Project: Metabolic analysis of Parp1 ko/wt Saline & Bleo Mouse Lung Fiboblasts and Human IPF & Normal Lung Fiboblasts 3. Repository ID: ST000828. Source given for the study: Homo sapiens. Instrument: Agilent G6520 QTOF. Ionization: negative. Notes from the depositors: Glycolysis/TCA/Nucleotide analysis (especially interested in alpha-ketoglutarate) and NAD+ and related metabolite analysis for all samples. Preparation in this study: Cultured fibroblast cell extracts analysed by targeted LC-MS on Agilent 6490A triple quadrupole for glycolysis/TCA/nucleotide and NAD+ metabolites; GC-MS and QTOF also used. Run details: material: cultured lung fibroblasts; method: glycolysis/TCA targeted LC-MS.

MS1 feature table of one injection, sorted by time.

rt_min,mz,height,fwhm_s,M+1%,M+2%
2.47,298.048,8.0e2,12,-,-
2.47,285.102,7.7e2,14,-,-
2.48,897.014,1.3e3,10,-,-
2.48,481.962,9.0e2,24,-,-
2.48,158.123,8.6e2,27,-,-
2.48,942.005,5.9e2,22,-,-
2.52,165.978,9.4e2,16,-,-
2.52,158.082,6.9e2,20,-,-
2.52,576.486,6.4e2,12,-,-
2.52,367.210,5.7e2,7,-,-
2.53,152.930,1.6e3,21,-,-
2.53,183.004,1.0e3,46,-,-
2.53,118.983,6.7e2,13,-,-
2.53,388.826,6.1e2,6,-,-
2.55,685.594,7.8e2,25,68,-
2.55,756.985,6.2e2,18,-,-
2.57,796.022,1.4e3,35,-,-
2.57,283.050,1.3e3,49,-,-
2.57,388.155,1.1e3,13,-,-
2.57,199.168,1.1e3,24,-,-
2.57,305.247,1.0e3,36,-,-
2.57,116.929,7.9e2,22,-,-
2.57,530.303,7.4e2,7,-,-
2.58,150.933,1.6e3,13,-,-
2.58,218.035,1.2e3,17,-,-
2.58,767.522,1.0e3,15,-,-
2.58,219.040,7.9e2,40,-,-
2.60,884.006,1.1e3,26,-,-
2.60,769.534,1.1e3,16,58,-
2.60,757.979,1.0e3,27,-,-
2.60,822.573,9.7e2,9,-,-
2.60,780.538,8.5e2,8,-,-
2.60,681.571,8.5e2,8,-,-
2.60,236.176,7.0e2,19,-,-
2.60,709.942,6.2e2,13,-,-
2.60,935.961,6.2e2,8,-,-
2.62,371.105,1.3e3,14,-,-
2.62,999.015,9.8e2,46,-,-
2.62,265.065,8.6e2,11,-,-
2.62,654.557,7.6e2,12,-,-
